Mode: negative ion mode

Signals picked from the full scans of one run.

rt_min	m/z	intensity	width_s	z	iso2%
15.03	354.211	2.0e1	10	-	-
15.08	926.254	3.0e1	10	-	-
15.08	160.891	1.9e1	17	-	-
15.22	162.894	2.8e1	41	-	-
15.22	485.286	2.7e1	10	-	-
15.22	927.235	1.8e1	15	-	-
15.25	117.928	4.8e1	23	-	-
15.27	114.937	2.0e1	56	-	-
15.34	714.201	3.0e1	7	-	-
15.39	182.992	1.9e1	7	-	-
15.42	926.235	4.8e1	16	-	-
15.44	789.216	2.0e1	15	-	-
15.46	159.894	1.9e1	8	-	-
15.49	116.927	2.4e2	149	-	-
15.51	925.241	7.0e1	29	-	-
15.56	113.927	2.5e1	21	-	-
15.58	325.188	4.2e1	34	-	-
15.59	637.161	2.7e1	6	-	-
15.61	714.188	3.4e1	16	-	-
15.63	926.245	5.9e1	32	-	-
15.71	927.248	2.6e1	10	-	-
15.75	613.403	3.4e1	4	-	-
15.76	325.183	4.5e1	19	-	-
15.78	789.214	2.1e1	20	-	-
15.78	200.855	1.8e1	6	-	-
15.80	925.236	7.9e1	24	-	-
15.83	101.934	2.7e1	8	-	-
15.85	171.103	1.3e2	5	-	-
15.85	381.177	6.0e1	5	-	-
15.88	713.187	5.3e1	68	-	-
15.90	200.862	3.0e1	10	-	-
15.92	499.367	1.9e1	6	-	-
15.97	925.241	6.3e1	21	-	-
16.00	726.444	3.1e1	5	-	-
16.07	134.897	2.3e1	53	-	-
16.07	485.287	2.2e1	10	-	-
16.17	118.927	1.9e1	37	-	-
16.32	325.182	3.8e1	16	-	-
16.39	116.097	2.0e1	18	-	-
16.44	325.192	2.6e1	15	-	-
16.46	200.860	8.2e1	47	-	-
16.46	116.189	3.9e1	24	-	-
16.49	144.923	2.0e1	7	-	-
16.49	926.235	1.8e1	11	-	-
16.63	199.853	2.6e1	35	-	-
16.66	201.863	1.8e1	6	-	-
16.70	101.934	3.6e1	82	-	-
16.75	144.925	2.1e1	18	-	-
16.97	115.919	4.8e2	132	-	-
16.97	100.934	1.9e2	113	-	-
16.97	117.925	5.2e1	38	-	-
16.97	113.927	4.4e1	85	-	-
16.97	178.847	2.2e1	10	-	-
16.99	242.178	9.5e1	4	-	-
16.99	116.189	5.4e1	5	-	-
17.02	397.229	3.7e1	36	-	-
17.04	325.190	2.0e1	11	-	-
17.07	201.861	2.0e1	22	-	-
17.24	368.977	1.8e1	8	-	-
17.45	182.988	7.0e1	13	1	-
17.45	293.182	6.7e1	35	-	-
17.46	182.990	7.0e1	99	-	-
17.48	117.922	3.6e1	7	-	-
17.51	925.225	1.8e1	12	1	-
17.68	724.886	4.0e1	8	-	-
17.68	792.871	3.1e1	6	-	-
17.68	101.932	2.8e1	13	-	-
17.70	112.986	2.5e2	87	-	-
17.70	316.949	9.6e1	7	-	-
17.70	384.939	7.0e1	7	-	-
17.70	520.916	6.1e1	7	-	-
17.70	588.897	6.0e1	7	-	-
17.70	656.890	5.0e1	9	-	-
17.70	144.926	2.5e1	7	-	-
17.70	129.978	2.4e1	8	-	-
17.70	860.853	2.4e1	6	-	-
17.70	160.915	2.3e1	7	-	-
17.72	248.963	9.2e1	9	-	-
17.72	452.927	5.6e1	8	-	-
17.72	688.836	2.0e1	9	-	-
17.74	604.874	3.0e1	8	-	-
17.74	157.013	2.6e1	9	-	-
17.74	485.291	2.0e1	6	-	-
17.75	536.892	3.6e1	5	-	-
17.75	713.194	2.0e1	5	-	-
17.77	158.914	3.0e1	10	-	-
17.82	422.789	5.5e1	6	-	-
17.84	535.724	5.2e1	8	-	-
17.85	523.704	4.0e1	10	-	-
17.87	389.794	2.3e1	6	-	-
17.89	103.922	5.6e1	12	-	-
17.89	309.866	2.3e1	9	-	-
17.91	274.863	5.1e1	10	-	-
17.91	722.609	3.0e1	15	-	-
17.91	465.784	2.8e1	7	-	-
17.91	601.700	2.8e1	9	-	-
17.92	217.863	7.1e1	11	-	-
17.92	642.644	4.5e1	6	-	-
17.92	457.788	3.7e1	7	-	-
17.92	655.652	3.3e1	7	-	-
17.92	729.569	3.0e1	12	-	-
17.92	144.945	1.8e1	8	-	-
17.94	307.859	1.5e2	7	1	-
17.94	190.931	1.5e2	6	-	-
17.94	102.949	1.2e2	14	-	-
17.94	570.714	1.1e2	8	-	-
17.94	572.709	6.9e1	8	-	-
17.94	263.867	4.1e1	11	-	-
17.94	173.872	3.9e1	7	-	-
17.94	543.717	3.5e1	8	-	-
17.96	352.856	2.8e2	9	-	-
17.96	146.939	1.6e2	11	-	-
17.96	615.706	8.5e1	7	-	-
17.96	541.709	7.1e1	10	-	-
17.96	336.865	6.2e1	9	-	-
17.96	568.707	5.7e1	7	-	-
17.96	726.562	5.3e1	8	-	-
17.96	395.779	4.2e1	7	-	-
17.96	350.860	3.8e1	9	-	-
17.96	353.865	3.6e1	7	-	-
17.96	508.720	3.4e1	8	-	-
17.96	775.575	2.5e1	6	-	-
17.96	497.729	2.5e1	9	-	-
17.96	725.617	2.2e1	6	-	-
17.97	190.928	1.7e2	13	-	-
17.97	469.786	1.2e2	10	-	-
17.97	615.717	7.6e1	8	-	-
17.97	685.617	5.5e1	8	-	-
17.97	500.786	4.3e1	6	-	-
17.99	685.629	4.4e1	11	-	-
17.99	689.624	4.2e1	6	-	-
17.99	235.926	3.8e1	8	-	-
17.99	660.725	2.9e1	6	-	-
17.99	467.785	2.5e1	8	-	-
17.99	870.497	2.1e1	9	-	-
18.01	566.653	6.3e1	13	-	-
18.01	426.752	3.8e1	7	-	-
18.01	190.883	3.4e1	9	-	-
18.01	603.633	3.2e1	9	-	-
18.01	334.771	2.7e1	5	-	-
18.02	377.746	4.2e1	9	-	-
18.02	639.597	3.8e1	8	-	-
18.02	607.596	2.5e1	8	-	-
18.02	137.011	2.0e1	15	-	-
18.02	845.461	1.9e1	9	-	-
18.04	418.749	4.4e1	12	-	-
18.04	562.646	4.1e1	7	-	-
18.04	667.556	3.6e1	7	-	-
18.04	216.831	3.2e1	17	-	-
18.04	219.830	2.2e1	16	-	-
18.04	189.887	1.8e1	13	-	-
18.06	333.762	3.6e1	8	-	-
18.06	215.833	2.5e1	17	-	-
18.06	142.899	2.0e1	11	-	-
18.06	260.821	2.0e1	7	-	-
18.08	301.792	4.2e1	8	-	-
18.08	448.689	3.8e1	8	-	-
18.08	668.547	3.6e1	9	-	-
18.08	565.648	3.4e1	8	-	-
18.08	357.712	2.8e1	13	-	-
18.08	148.902	2.8e1	10	-	-
18.09	158.893	6.2e1	16	-	-
18.09	712.556	4.9e1	9	-	-
18.09	451.694	4.8e1	9	-	-
18.09	714.550	4.7e1	6	-	-
18.09	190.888	4.6e1	7	-	-
18.09	146.899	4.2e1	26	-	-
18.09	359.720	3.7e1	14	-	-
18.09	402.712	2.7e1	15	-	-
18.09	476.669	2.4e1	10	-	-
18.09	356.726	2.3e1	6	-	-
18.09	214.831	2.3e1	6	-	-
18.09	188.889	2.1e1	19	-	-
18.09	408.717	2.0e1	13	-	-
18.09	730.493	2.0e1	9	-	-
18.09	243.816	1.8e1	5	-	-
18.11	304.787	8.7e1	14	-	-
18.11	300.792	4.4e1	13	-	-
18.11	360.724	3.9e1	19	-	-
18.11	261.825	3.1e1	11	-	-
18.11	143.900	2.7e1	18	-	-
18.11	784.475	2.3e1	7	-	-
18.11	140.899	2.3e1	26	-	-
18.11	589.587	2.0e1	12	-	-
18.13	305.791	6.3e1	20	-	-
18.13	307.793	5.0e1	12	-	-
18.13	360.719	3.6e1	9	-	-
18.13	249.817	2.6e1	11	-	-
18.13	142.899	2.0e1	11	-	-
18.14	362.723	3.4e1	17	-	-
18.14	561.626	2.2e1	9	-	-
18.14	403.710	2.0e1	10	-	-
18.16	302.789	7.4e1	15	-	-
18.16	363.718	3.5e1	22	-	-
18.16	190.890	3.1e1	11	-	-
18.16	298.794	2.3e1	27	-	-
18.16	527.659	2.1e1	18	-	-
18.16	356.720	1.8e1	7	-	-
18.18	144.898	3.2e1	12	-	-
18.19	304.789	7.6e1	36	-	-
